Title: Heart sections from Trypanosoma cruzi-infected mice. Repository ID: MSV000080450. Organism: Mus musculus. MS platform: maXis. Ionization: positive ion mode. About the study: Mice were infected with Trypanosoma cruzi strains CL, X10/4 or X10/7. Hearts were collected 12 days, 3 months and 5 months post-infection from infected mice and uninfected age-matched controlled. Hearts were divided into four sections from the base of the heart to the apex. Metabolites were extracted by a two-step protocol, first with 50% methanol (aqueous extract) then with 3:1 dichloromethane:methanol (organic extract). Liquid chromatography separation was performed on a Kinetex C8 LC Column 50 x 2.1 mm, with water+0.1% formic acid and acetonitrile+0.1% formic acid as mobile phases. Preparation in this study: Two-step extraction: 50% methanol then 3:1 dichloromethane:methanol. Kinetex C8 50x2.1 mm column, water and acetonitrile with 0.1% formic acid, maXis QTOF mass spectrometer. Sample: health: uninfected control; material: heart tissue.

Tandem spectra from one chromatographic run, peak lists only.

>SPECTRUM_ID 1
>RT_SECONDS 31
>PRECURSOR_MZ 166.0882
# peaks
84.960 | 100
120.082 | 47
103.056 | 31
118.940 | 25
102.969 | 18
91.950 | 13
94.065 | 13
119.049 | 12
134.963 | 11
105.042 | 10
148.088 | 9
150.055 | 9
74.972 | 8
108.959 | 8
90.946 | 5
145.934 | 5

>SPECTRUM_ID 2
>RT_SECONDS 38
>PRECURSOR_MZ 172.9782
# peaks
84.958 | 100
102.971 | 31
105.936 | 26
122.973 | 24
98.004 | 22
143.999 | 19
107.948 | 16
118.944 | 14
91.954 | 14
112.956 | 14
113.946 | 14
114.975 | 14
140.145 | 13
118.926 | 13
83.075 | 11
128.951 | 10
86.019 | 10
118.037 | 10

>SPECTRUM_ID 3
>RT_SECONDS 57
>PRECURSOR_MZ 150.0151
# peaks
84.959 | 100
102.969 | 24
126.998 | 24
122.019 | 17
150.013 | 16
133.067 | 14
138.990 | 12
107.955 | 11
82.008 | 11
97.007 | 11
104.967 | 11
79.056 | 10
108.947 | 10
128.020 | 10
103.058 | 9
121.038 | 9
120.981 | 9
78.997 | 8

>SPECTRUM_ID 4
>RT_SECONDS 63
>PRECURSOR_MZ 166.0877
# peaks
120.081 | 100
84.960 | 62
103.054 | 53
102.968 | 19
118.944 | 17
121.084 | 14
132.970 | 10
139.001 | 10
107.048 | 9
104.060 | 7
120.956 | 7
124.085 | 7
105.043 | 7
112.048 | 7
120.977 | 6
91.054 | 5
107.065 | 5

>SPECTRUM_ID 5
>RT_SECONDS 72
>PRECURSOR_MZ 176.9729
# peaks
90.947 | 100
91.056 | 49
100.944 | 29
119.051 | 29
108.958 | 29
114.976 | 28
84.959 | 26
125.005 | 23
132.959 | 22
105.045 | 22
89.944 | 19
157.021 | 19
97.069 | 18
91.022 | 17
95.088 | 17
115.014 | 17
153.952 | 17
109.978 | 15

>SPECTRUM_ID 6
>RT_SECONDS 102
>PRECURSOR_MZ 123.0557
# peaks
80.050 | 100
123.058 | 86
106.029 | 14
109.931 | 6
103.052 | 6
99.004 | 5
98.996 | 4
96.044 | 4
105.048 | 4
78.033 | 4

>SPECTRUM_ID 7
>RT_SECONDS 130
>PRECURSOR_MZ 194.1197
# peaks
135.044 | 100
107.048 | 84
194.119 | 48
136.047 | 17
81.033 | 14
96.995 | 14
170.945 | 14
79.049 | 14
128.985 | 13
152.116 | 11
174.974 | 11
84.960 | 11
153.081 | 10
148.967 | 9
152.843 | 7
85.098 | 6

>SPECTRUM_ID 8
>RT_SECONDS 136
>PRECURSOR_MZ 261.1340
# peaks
261.131 | 100
98.097 | 19
144.085 | 16
95.090 | 15
142.946 | 13
222.010 | 12
123.083 | 12
129.105 | 11
120.081 | 11
188.063 | 11
146.059 | 11
150.997 | 11
104.055 | 10
124.990 | 10
125.055 | 10
126.968 | 10
206.888 | 10
85.084 | 10

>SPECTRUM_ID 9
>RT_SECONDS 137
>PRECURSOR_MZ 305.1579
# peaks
305.157 | 100
84.081 | 31
119.087 | 24
133.066 | 19
189.100 | 19
79.054 | 17
95.052 | 17
123.115 | 16
86.094 | 16
112.113 | 15
84.045 | 14
124.024 | 14
178.868 | 14
135.061 | 13
187.082 | 13
218.019 | 13
114.033 | 13
165.071 | 13

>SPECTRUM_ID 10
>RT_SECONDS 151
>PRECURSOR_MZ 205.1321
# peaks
205.131 | 100
178.121 | 29
131.088 | 14
106.071 | 11
154.076 | 9
145.103 | 8
163.127 | 7
183.076 | 7
201.079 | 7
93.060 | 6
176.972 | 6
97.066 | 6
117.068 | 6
90.943 | 5
95.952 | 4
149.094 | 3
79.002 | 2

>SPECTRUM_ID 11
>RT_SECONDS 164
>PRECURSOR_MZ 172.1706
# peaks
172.172 | 100
128.064 | 24
102.092 | 23
116.969 | 22
79.021 | 20
143.086 | 16
88.075 | 12
83.049 | 11
81.069 | 11
94.945 | 11
129.063 | 11
85.102 | 10
78.996 | 10
149.012 | 10
157.001 | 10
99.004 | 10
158.094 | 10
166.006 | 10

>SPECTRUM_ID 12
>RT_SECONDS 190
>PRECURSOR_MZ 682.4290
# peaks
184.075 | 100
86.097 | 26
125.000 | 25
185.077 | 5
104.107 | 3
341.306 | 3
186.080 | 3
87.100 | 3
98.985 | 3

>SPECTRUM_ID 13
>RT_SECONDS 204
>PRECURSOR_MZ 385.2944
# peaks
385.295 | 100
133.070 | 15
383.151 | 12
270.088 | 11
296.306 | 11
184.030 | 10
250.837 | 10
324.321 | 10
124.031 | 10
175.994 | 10
184.931 | 10
225.070 | 9
272.958 | 9
283.154 | 9
183.085 | 9
200.989 | 9
118.983 | 9
105.968 | 9

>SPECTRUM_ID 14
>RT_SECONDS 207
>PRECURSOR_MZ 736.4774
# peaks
184.075 | 100
86.097 | 25
125.000 | 20
185.077 | 5
477.359 | 2

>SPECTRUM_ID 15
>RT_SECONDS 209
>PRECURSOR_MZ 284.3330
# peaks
284.336 | 100
105.071 | 10
187.185 | 9
172.990 | 9
282.275 | 8
84.079 | 8
143.087 | 7
126.969 | 5
133.090 | 3

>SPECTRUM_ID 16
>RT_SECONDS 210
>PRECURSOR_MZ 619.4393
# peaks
184.074 | 100
619.440 | 44
86.097 | 30
125.000 | 28
185.076 | 5
98.984 | 5
104.106 | 4
341.306 | 2
81.033 | 2

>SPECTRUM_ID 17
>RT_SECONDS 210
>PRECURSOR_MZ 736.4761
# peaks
184.074 | 100
86.097 | 26
125.000 | 19
185.077 | 5
79.054 | 3
98.984 | 2
477.357 | 2
83.085 | 2
104.107 | 2

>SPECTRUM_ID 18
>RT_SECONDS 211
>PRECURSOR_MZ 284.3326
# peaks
284.330 | 100
256.890 | 9
91.055 | 9
115.053 | 8
135.081 | 8
241.273 | 7
242.248 | 7
104.960 | 7
135.117 | 7
99.078 | 6

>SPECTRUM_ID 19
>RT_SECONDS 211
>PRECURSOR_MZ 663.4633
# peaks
184.074 | 100
125.000 | 29
86.097 | 26
663.464 | 25
98.983 | 6
185.078 | 5
81.033 | 4
341.304 | 3
104.108 | 3
81.069 | 3
143.011 | 3
342.309 | 3
521.381 | 3
135.082 | 2
479.340 | 2

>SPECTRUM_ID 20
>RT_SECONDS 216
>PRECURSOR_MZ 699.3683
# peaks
184.074 | 100
86.097 | 26
125.000 | 22
439.343 | 18
440.346 | 6
185.076 | 6
99.044 | 3
95.086 | 3
85.101 | 3
104.106 | 3
81.071 | 3
341.306 | 2
173.082 | 2

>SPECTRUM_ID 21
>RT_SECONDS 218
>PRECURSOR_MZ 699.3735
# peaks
184.074 | 100
86.096 | 32
125.000 | 25
439.344 | 21
99.044 | 6
95.086 | 5
185.078 | 4
83.085 | 4
440.346 | 4
341.305 | 3
85.102 | 3
98.983 | 2

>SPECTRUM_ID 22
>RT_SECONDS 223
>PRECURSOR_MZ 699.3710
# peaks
184.074 | 100
86.097 | 30
125.000 | 25
439.342 | 9
99.046 | 4
185.077 | 4
440.348 | 4
81.069 | 4
87.101 | 3
341.304 | 3
85.101 | 3
109.103 | 3
93.071 | 3
95.086 | 2
104.107 | 2

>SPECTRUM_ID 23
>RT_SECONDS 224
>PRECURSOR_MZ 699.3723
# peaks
184.074 | 100
86.096 | 29
125.000 | 15
439.345 | 14
185.077 | 8
395.323 | 4
98.985 | 3
109.104 | 3
440.340 | 3
341.311 | 3
267.266 | 3
131.088 | 3
91.055 | 3
123.115 | 2

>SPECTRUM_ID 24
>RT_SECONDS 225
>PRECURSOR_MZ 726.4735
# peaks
184.074 | 100
86.097 | 27
125.001 | 20
185.079 | 5
97.065 | 3
98.983 | 3
726.466 | 2
104.107 | 2

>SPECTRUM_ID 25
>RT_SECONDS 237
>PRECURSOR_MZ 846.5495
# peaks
184.074 | 100
86.097 | 17
125.001 | 15
185.077 | 4

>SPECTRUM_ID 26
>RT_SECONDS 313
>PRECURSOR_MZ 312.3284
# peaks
312.331 | 100
109.047 | 19
139.064 | 16
135.086 | 15
156.078 | 13
108.045 | 11
156.015 | 10
121.062 | 9
84.081 | 9
98.097 | 9
111.045 | 9
116.110 | 8
112.113 | 8
130.065 | 8
219.015 | 7
245.107 | 6
145.017 | 6
189.105 | 6

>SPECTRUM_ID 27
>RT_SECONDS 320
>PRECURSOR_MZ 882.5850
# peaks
184.074 | 100
86.096 | 16
125.000 | 14
185.077 | 5

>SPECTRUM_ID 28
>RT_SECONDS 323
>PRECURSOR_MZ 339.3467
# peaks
105.045 | 100
93.067 | 97
83.085 | 93
81.071 | 90
95.089 | 89
91.060 | 86
135.117 | 83
114.133 | 79
321.312 | 77
94.060 | 62
184.169 | 62
85.051 | 56
121.103 | 56
166.920 | 56
97.066 | 54
166.992 | 48
97.101 | 46
132.997 | 46

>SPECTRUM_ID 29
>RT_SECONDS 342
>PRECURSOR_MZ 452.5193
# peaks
452.521 | 100
184.074 | 6
436.402 | 6
450.497 | 6
151.152 | 5
365.416 | 5
205.044 | 5
86.095 | 4
448.205 | 4
85.101 | 4
140.984 | 4
214.253 | 4
256.308 | 4
117.977 | 3
81.068 | 3
437.231 | 3
270.301 | 3
421.083 | 3

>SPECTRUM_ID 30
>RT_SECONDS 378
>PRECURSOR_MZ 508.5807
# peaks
508.581 | 100
506.561 | 15
284.331 | 12
184.077 | 8
241.272 | 8
86.107 | 5
81.069 | 4
164.146 | 4
281.302 | 4
85.100 | 4
499.178 | 4
124.999 | 4
254.162 | 4
274.271 | 4
104.108 | 4
350.306 | 4
106.048 | 3
284.293 | 3
